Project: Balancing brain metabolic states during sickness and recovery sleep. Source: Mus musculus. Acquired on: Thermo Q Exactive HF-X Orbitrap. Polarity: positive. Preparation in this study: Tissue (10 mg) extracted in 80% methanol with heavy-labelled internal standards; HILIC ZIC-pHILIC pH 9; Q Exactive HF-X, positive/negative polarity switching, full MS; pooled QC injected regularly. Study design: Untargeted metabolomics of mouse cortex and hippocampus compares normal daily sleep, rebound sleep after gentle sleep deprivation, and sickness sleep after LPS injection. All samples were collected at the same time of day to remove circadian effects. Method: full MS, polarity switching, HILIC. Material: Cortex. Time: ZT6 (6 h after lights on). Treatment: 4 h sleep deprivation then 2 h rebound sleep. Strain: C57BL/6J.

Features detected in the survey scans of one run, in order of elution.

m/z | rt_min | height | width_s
290.189 | 1.26 | 3.4e5 | 8
82.989 | 1.26 | 2.7e5 | 7
344.225 | 1.26 | 2.6e5 | 7
350.206 | 1.26 | 2.5e5 | 9
330.209 | 1.26 | 2.5e5 | 7
440.267 | 1.26 | 2.4e5 | 8
627.534 | 1.28 | 4.3e6 | 8
599.503 | 1.28 | 2.7e6 | 9
788.543 | 1.28 | 2.5e6 | 7
625.518 | 1.28 | 2.3e6 | 8
515.289 | 1.28 | 1.6e6 | 7
339.289 | 1.28 | 1.5e6 | 13
904.590 | 1.28 | 1.4e6 | 7
880.511 | 1.28 | 1.2e6 | 8
651.534 | 1.28 | 1.1e6 | 10
834.527 | 1.28 | 1.1e6 | 7
551.334 | 1.28 | 9.1e5 | 8
812.543 | 1.28 | 8.5e5 | 8
902.574 | 1.28 | 7.9e5 | 7
762.527 | 1.28 | 6.9e5 | 8
876.559 | 1.28 | 5.5e5 | 8
887.564 | 1.28 | 5.5e5 | 7
603.534 | 1.28 | 5.3e5 | 10
92.948 | 1.28 | 4.9e5 | 7
840.574 | 1.28 | 4.6e5 | 8
352.297 | 1.28 | 4.2e5 | 8
434.779 | 1.28 | 3.7e5 | 9
810.527 | 1.28 | 3.6e5 | 7
469.328 | 1.28 | 3.2e5 | 6
808.511 | 1.28 | 3.2e5 | 7
92.949 | 1.28 | 2.8e5 | 6
859.532 | 1.28 | 2.5e5 | 8
605.550 | 1.28 | 2.5e5 | 8
628.397 | 1.28 | 2.5e5 | 7
588.365 | 1.30 | 4.1e5 | 7
600.365 | 1.30 | 3.8e5 | 6
856.511 | 1.30 | 3.7e5 | 7
557.287 | 1.30 | 3.2e5 | 7
343.198 | 1.30 | 3.0e5 | 7
548.334 | 1.31 | 2.7e6 | 8
520.303 | 1.31 | 1.2e6 | 8
562.350 | 1.31 | 1.2e6 | 8
504.308 | 1.31 | 1.1e6 | 8
532.339 | 1.31 | 1.0e6 | 8
546.318 | 1.31 | 7.6e5 | 8
530.323 | 1.31 | 7.2e5 | 8
604.359 | 1.31 | 6.1e5 | 8
299.161 | 1.31 | 5.7e5 | 9
560.334 | 1.31 | 5.6e5 | 7
449.148 | 1.31 | 5.2e5 | 8
316.284 | 1.31 | 4.9e5 | 7
644.392 | 1.31 | 4.8e5 | 8
546.355 | 1.31 | 4.5e5 | 7
554.307 | 1.31 | 4.3e5 | 8
285.242 | 1.31 | 3.6e5 | 6
466.175 | 1.31 | 3.6e5 | 7
616.360 | 1.31 | 3.6e5 | 7
300.261 | 1.31 | 2.8e5 | 6
79.384 | 1.33 | 2.2e6 | 3
293.190 | 1.33 | 1.0e6 | 7
297.242 | 1.33 | 4.9e5 | 8
271.226 | 1.33 | 4.8e5 | 8
246.152 | 1.33 | 3.7e5 | 4
253.216 | 1.33 | 2.8e5 | 6
752.559 | 1.35 | 3.8e6 | 6
295.190 | 1.35 | 6.8e5 | 9
780.589 | 1.35 | 5.2e5 | 8
836.522 | 1.35 | 4.9e5 | 4
315.195 | 1.35 | 3.9e5 | 4
416.227 | 1.35 | 3.6e5 | 6
585.374 | 1.35 | 2.4e5 | 6
774.542 | 1.37 | 4.9e6 | 7
750.544 | 1.37 | 4.9e6 | 6
107.049 | 1.37 | 4.3e6 | 3
766.538 | 1.37 | 3.7e6 | 7
724.527 | 1.37 | 3.6e6 | 7
790.537 | 1.37 | 3.5e6 | 7
740.522 | 1.37 | 3.0e6 | 7
744.553 | 1.37 | 2.2e6 | 7
728.558 | 1.37 | 1.5e6 | 7
718.537 | 1.37 | 1.2e6 | 7
79.607 | 1.37 | 1.0e6 | 4
702.542 | 1.37 | 8.7e5 | 7
417.158 | 1.37 | 7.2e5 | 4
796.584 | 1.37 | 7.0e5 | 8
623.503 | 1.37 | 6.0e5 | 10
726.543 | 1.37 | 5.6e5 | 6
812.522 | 1.37 | 5.0e5 | 7
429.088 | 1.37 | 4.4e5 | 6
119.085 | 1.39 | 4.8e6 | 4
663.453 | 1.39 | 4.5e6 | 7
178.615 | 1.39 | 4.0e6 | 7
363.191 | 1.39 | 3.9e6 | 7
79.496 | 1.39 | 3.4e6 | 7
178.617 | 1.39 | 3.3e6 | 7
259.169 | 1.39 | 3.1e6 | 8
621.310 | 1.39 | 2.5e6 | 7
531.273 | 1.39 | 2.5e6 | 8
712.452 | 1.39 | 2.4e6 | 7
178.866 | 1.39 | 1.8e6 | 7
141.066 | 1.39 | 1.8e6 | 7
536.165 | 1.39 | 1.7e6 | 11
657.374 | 1.39 | 1.7e6 | 6
698.499 | 1.39 | 1.5e6 | 18
178.868 | 1.39 | 1.4e6 | 7
455.181 | 1.39 | 1.4e6 | 13
680.480 | 1.39 | 1.2e6 | 9
638.336 | 1.39 | 1.1e6 | 8
219.174 | 1.39 | 9.8e5 | 10
548.300 | 1.39 | 9.1e5 | 14
610.335 | 1.39 | 8.9e5 | 4
205.122 | 1.39 | 8.3e5 | 16
610.183 | 1.39 | 7.4e5 | 4
163.112 | 1.39 | 7.3e5 | 4
118.296 | 1.39 | 5.6e5 | 4
554.175 | 1.39 | 5.3e5 | 6
713.436 | 1.39 | 5.0e5 | 6
490.401 | 1.41 | 2.3e6 | 9
746.457 | 1.41 | 1.4e6 | 7
371.101 | 1.41 | 1.4e6 | 7
597.556 | 1.41 | 1.2e6 | 7
601.312 | 1.41 | 1.1e6 | 7
641.378 | 1.41 | 9.3e5 | 4
549.415 | 1.41 | 8.9e5 | 6
458.420 | 1.41 | 6.7e5 | 4
593.943 | 1.41 | 6.5e5 | 8
338.341 | 1.43 | 2.9e6 | 22
742.635 | 1.43 | 2.5e6 | 16
391.284 | 1.43 | 2.0e6 | 13
420.253 | 1.43 | 1.4e6 | 14
637.468 | 1.43 | 1.2e6 | 4
571.428 | 1.43 | 9.0e5 | 7
741.639 | 1.43 | 8.1e5 | 4
297.082 | 1.43 | 7.6e5 | 9
714.320 | 1.43 | 6.6e5 | 10
681.994 | 1.43 | 6.3e5 | 4
752.515 | 1.43 | 6.1e5 | 6
199.036 | 1.44 | 4.1e6 | 16
399.250 | 1.44 | 4.0e6 | 12
576.410 | 1.44 | 2.0e6 | 9
532.384 | 1.44 | 2.0e6 | 11
620.436 | 1.44 | 1.7e6 | 12
488.358 | 1.44 | 1.4e6 | 13
123.117 | 1.44 | 1.3e6 | 20
634.452 | 1.44 | 1.3e6 | 12
590.425 | 1.44 | 1.3e6 | 14
440.409 | 1.44 | 1.2e6 | 11
854.568 | 1.44 | 1.2e6 | 12
379.284 | 1.44 | 1.1e6 | 14
524.360 | 1.44 | 1.0e6 | 7
173.132 | 1.44 | 8.6e5 | 17
468.344 | 1.44 | 7.3e5 | 12
838.630 | 1.44 | 7.0e5 | 7
678.477 | 1.44 | 6.9e5 | 8
84.508 | 1.46 | 4.1e6 | 13
84.509 | 1.46 | 2.4e6 | 13
209.153 | 1.46 | 2.2e6 | 13
284.278 | 1.46 | 2.1e6 | 14
223.064 | 1.46 | 1.5e6 | 11
133.064 | 1.46 | 1.3e6 | 7
86.950 | 1.46 | 1.3e6 | 11
546.399 | 1.46 | 1.2e6 | 8
708.488 | 1.46 | 1.2e6 | 10
440.358 | 1.46 | 1.1e6 | 9
191.143 | 1.46 | 1.0e6 | 13
804.553 | 1.46 | 1.0e6 | 21
734.605 | 1.46 | 1.0e6 | 14
190.146 | 1.46 | 9.5e5 | 18
502.373 | 1.46 | 9.3e5 | 12
340.357 | 1.46 | 8.1e5 | 11
830.568 | 1.46 | 7.9e5 | 12
468.440 | 1.46 | 7.9e5 | 9
89.617 | 1.46 | 7.2e5 | 12
616.461 | 1.46 | 5.7e5 | 7
177.087 | 1.46 | 4.8e5 | 11
780.552 | 1.48 | 2.3e6 | 10
170.117 | 1.48 | 2.0e6 | 8
184.073 | 1.48 | 1.8e6 | 25
746.605 | 1.48 | 1.8e6 | 13
84.619 | 1.48 | 1.6e6 | 12
444.331 | 1.48 | 1.5e6 | 11
253.252 | 1.48 | 1.5e6 | 11
263.127 | 1.48 | 1.4e6 | 12
190.144 | 1.48 | 1.4e6 | 17
227.183 | 1.48 | 1.2e6 | 14
208.169 | 1.48 | 1.2e6 | 11
221.117 | 1.48 | 1.0e6 | 18
396.331 | 1.48 | 9.9e5 | 9
707.540 | 1.48 | 9.9e5 | 12
595.613 | 1.48 | 9.8e5 | 13
484.384 | 1.48 | 9.4e5 | 7
344.221 | 1.48 | 9.2e5 | 11
572.436 | 1.48 | 9.0e5 | 8
458.347 | 1.48 | 8.9e5 | 9
570.282 | 1.48 | 8.7e5 | 11
339.345 | 1.48 | 7.6e5 | 17
195.640 | 1.48 | 7.3e5 | 11
556.441 | 1.48 | 7.1e5 | 7
774.600 | 1.48 | 6.9e5 | 12
190.395 | 1.48 | 6.9e5 | 10
528.410 | 1.48 | 6.9e5 | 10
190.397 | 1.48 | 6.6e5 | 9
83.049 | 1.48 | 6.1e5 | 28
89.618 | 1.48 | 5.4e5 | 8
173.096 | 1.48 | 5.2e5 | 13
195.642 | 1.48 | 5.0e5 | 7
81.329 | 1.48 | 5.0e5 | 20
312.326 | 1.50 | 4.7e6 | 16
642.602 | 1.50 | 3.4e6 | 18
381.201 | 1.50 | 2.7e6 | 11
345.274 | 1.50 | 2.6e6 | 17
432.219 | 1.50 | 2.1e6 | 8
285.694 | 1.50 | 1.8e6 | 7
117.070 | 1.50 | 1.8e6 | 12
316.284 | 1.50 | 1.7e6 | 17
432.252 | 1.50 | 1.3e6 | 9
432.309 | 1.50 | 1.2e6 | 14
714.603 | 1.50 | 1.1e6 | 22
249.257 | 1.50 | 1.0e6 | 19
142.123 | 1.50 | 9.2e5 | 19
878.567 | 1.50 | 8.8e5 | 18
415.341 | 1.50 | 7.8e5 | 13
84.620 | 1.50 | 7.7e5 | 22
72.044 | 1.50 | 7.4e5 | 10
444.441 | 1.50 | 7.1e5 | 13
277.107 | 1.50 | 6.9e5 | 18
699.501 | 1.50 | 6.8e5 | 19
267.268 | 1.52 | 5.0e6 | 10
103.802 | 1.52 | 4.1e6 | 13
313.273 | 1.52 | 4.1e6 | 10
71.323 | 1.52 | 3.3e6 | 18
331.284 | 1.52 | 3.3e6 | 4
390.321 | 1.52 | 3.1e6 | 13
381.297 | 1.52 | 3.0e6 | 21
71.324 | 1.52 | 2.7e6 | 18
348.310 | 1.52 | 2.5e6 | 8
98.984 | 1.52 | 2.5e6 | 14
265.252 | 1.52 | 2.3e6 | 11
108.059 | 1.52 | 2.0e6 | 14
373.294 | 1.52 | 1.9e6 | 13
282.906 | 1.52 | 1.7e6 | 12
104.062 | 1.52 | 1.6e6 | 11
553.566 | 1.52 | 1.5e6 | 11
798.531 | 1.52 | 9.8e5 | 18
396.310 | 1.52 | 9.1e5 | 14
142.146 | 1.52 | 7.6e5 | 10
756.553 | 1.52 | 7.3e5 | 13
142.145 | 1.52 | 6.8e5 | 12
85.126 | 1.52 | 5.2e5 | 9
103.801 | 1.54 | 5.1e6 | 14
270.279 | 1.54 | 4.5e6 | 19
295.117 | 1.54 | 3.2e6 | 18
108.058 | 1.54 | 2.5e6 | 14
243.183 | 1.54 | 2.3e6 | 9
312.253 | 1.54 | 1.9e6 | 14
511.519 | 1.54 | 1.6e6 | 10
387.180 | 1.54 | 1.5e6 | 17
357.299 | 1.54 | 1.5e6 | 12
141.894 | 1.54 | 1.4e6 | 16
103.054 | 1.54 | 1.4e6 | 18
242.248 | 1.54 | 1.3e6 | 18
104.053 | 1.54 | 1.2e6 | 16
129.054 | 1.54 | 1.1e6 | 18
72.043 | 1.54 | 1.1e6 | 17
453.259 | 1.54 | 1.1e6 | 13
115.054 | 1.54 | 1.0e6 | 17
279.231 | 1.54 | 9.8e5 | 11
296.258 | 1.56 | 3.6e6 | 11
105.070 | 1.56 | 3.5e6 | 19
397.200 | 1.56 | 3.4e6 | 17
300.289 | 1.56 | 3.1e6 | 16
118.065 | 1.56 | 2.8e6 | 17
441.207 | 1.56 | 2.6e6 | 19
299.258 | 1.56 | 2.2e6 | 11
149.060 | 1.56 | 1.9e6 | 17
198.185 | 1.56 | 1.9e6 | 21
458.234 | 1.56 | 1.9e6 | 16
846.441 | 1.56 | 1.7e6 | 10
706.537 | 1.56 | 1.6e6 | 12
242.211 | 1.56 | 1.6e6 | 10
276.232 | 1.56 | 1.4e6 | 11
404.206 | 1.56 | 1.4e6 | 10
104.052 | 1.56 | 1.4e6 | 12
71.073 | 1.56 | 1.2e6 | 10
141.895 | 1.56 | 1.2e6 | 16
163.075 | 1.56 | 1.1e6 | 17
746.568 | 1.56 | 1.0e6 | 13
159.065 | 1.56 | 7.4e5 | 13
267.122 | 1.56 | 7.4e5 | 9
191.179 | 1.56 | 6.7e5 | 9
203.107 | 1.56 | 6.5e5 | 9
512.415 | 1.56 | 6.4e5 | 16
650.438 | 1.56 | 6.1e5 | 11
240.196 | 1.56 | 5.4e5 | 9
132.081 | 1.56 | 5.2e5 | 8
284.331 | 1.57 | 5.7e6 | 23
244.191 | 1.57 | 5.0e6 | 9
297.290 | 1.57 | 4.5e6 | 18
270.243 | 1.57 | 3.0e6 | 11
133.065 | 1.57 | 2.7e6 | 14
254.247 | 1.57 | 1.9e6 | 11
280.264 | 1.57 | 1.7e6 | 16
260.185 | 1.57 | 1.7e6 | 13
284.322 | 1.57 | 1.7e6 | 12
263.237 | 1.57 | 1.6e6 | 13
387.193 | 1.57 | 1.6e6 | 11
518.274 | 1.57 | 1.3e6 | 16
121.101 | 1.57 | 1.3e6 | 14
432.164 | 1.57 | 1.3e6 | 12
316.212 | 1.57 | 1.2e6 | 9
212.201 | 1.57 | 1.2e6 | 14
125.096 | 1.57 | 1.2e6 | 16
299.148 | 1.57 | 1.1e6 | 11
150.027 | 1.57 | 1.0e6 | 21
93.070 | 1.57 | 1.0e6 | 26
226.216 | 1.57 | 9.2e5 | 16
512.523 | 1.57 | 8.8e5 | 10
133.101 | 1.57 | 8.5e5 | 22
294.243 | 1.57 | 8.3e5 | 11
175.148 | 1.57 | 8.2e5 | 12
391.324 | 1.57 | 8.2e5 | 10
151.112 | 1.57 | 8.2e5 | 22
108.309 | 1.57 | 7.1e5 | 12
567.472 | 1.57 | 6.3e5 | 14
332.279 | 1.57 | 5.8e5 | 10
278.152 | 1.57 | 5.8e5 | 9
268.190 | 1.59 | 4.9e6 | 13
228.232 | 1.59 | 3.9e6 | 10
200.201 | 1.59 | 3.7e6 | 10
250.180 | 1.59 | 3.5e6 | 13
194.112 | 1.59 | 3.1e6 | 10
153.091 | 1.59 | 2.0e6 | 20
415.232 | 1.59 | 1.8e6 | 8
81.070 | 1.59 | 1.5e6 | 19
415.147 | 1.59 | 1.1e6 | 16
111.044 | 1.59 | 1.0e6 | 25
240.232 | 1.59 | 1.0e6 | 14
344.327 | 1.59 | 9.5e5 | 27
167.107 | 1.59 | 8.5e5 | 21
245.226 | 1.59 | 7.4e5 | 10
313.329 | 1.59 | 7.2e5 | 20
108.310 | 1.59 | 7.1e5 | 12
318.190 | 1.59 | 7.1e5 | 13
85.028 | 1.59 | 7.1e5 | 16
231.215 | 1.59 | 7.1e5 | 10
135.117 | 1.59 | 6.9e5 | 17
483.488 | 1.59 | 6.2e5 | 7
99.080 | 1.59 | 5.5e5 | 9
460.268 | 1.59 | 5.2e5 | 8
799.534 | 1.59 | 5.0e5 | 10
565.566 | 1.61 | 3.3e6 | 14
214.180 | 1.61 | 3.1e6 | 10
473.264 | 1.61 | 1.2e6 | 15
415.276 | 1.61 | 1.1e6 | 10
703.574 | 1.61 | 1.1e6 | 12
314.268 | 1.61 | 9.8e5 | 20
137.096 | 1.61 | 8.4e5 | 20
163.148 | 1.61 | 7.6e5 | 22
536.211 | 1.61 | 7.6e5 | 12
530.323 | 1.61 | 7.4e5 | 13
285.284 | 1.61 | 6.9e5 | 11
129.091 | 1.61 | 5.6e5 | 49
715.608 | 1.61 | 5.6e5 | 8
741.639 | 1.61 | 5.2e5 | 11
188.164 | 1.63 | 4.4e6 | 10
111.080 | 1.63 | 1.2e6 | 22
594.376 | 1.63 | 1.1e6 | 8
113.060 | 1.63 | 9.6e5 | 13
260.149 | 1.63 | 9.1e5 | 8
170.154 | 1.63 | 7.4e5 | 10
306.206 | 1.63 | 6.5e5 | 6
441.338 | 1.63 | 5.9e5 | 16
230.211 | 1.65 | 3.4e6 | 11
95.085 | 1.65 | 2.8e6 | 27
482.323 | 1.65 | 2.0e6 | 13
464.313 | 1.65 | 1.6e6 | 9
292.175 | 1.65 | 1.3e6 | 7
216.069 | 1.65 | 1.1e6 | 7
284.382 | 1.65 | 9.1e5 | 12
608.391 | 1.65 | 6.7e5 | 10
209.117 | 1.65 | 5.1e5 | 13
274.164 | 1.65 | 5.0e5 | 9
502.292 | 1.67 | 2.6e6 | 12
123.080 | 1.67 | 2.5e6 | 17
200.164 | 1.67 | 1.7e6 | 10
285.261 | 1.67 | 1.2e6 | 16
115.075 | 1.67 | 1.2e6 | 19
346.258 | 1.67 | 1.1e6 | 7
274.201 | 1.67 | 1.1e6 | 4
260.222 | 1.67 | 9.7e5 | 10
204.123 | 1.67 | 9.3e5 | 12
749.530 | 1.67 | 9.2e5 | 8
183.102 | 1.67 | 9.0e5 | 18
181.122 | 1.67 | 7.5e5 | 20
145.101 | 1.67 | 6.8e5 | 19
622.407 | 1.67 | 6.6e5 | 15
432.167 | 1.67 | 6.3e5 | 7
284.266 | 1.69 | 1.6e6 | 12
580.360 | 1.69 | 1.3e6 | 12
290.159 | 1.69 | 1.3e6 | 7
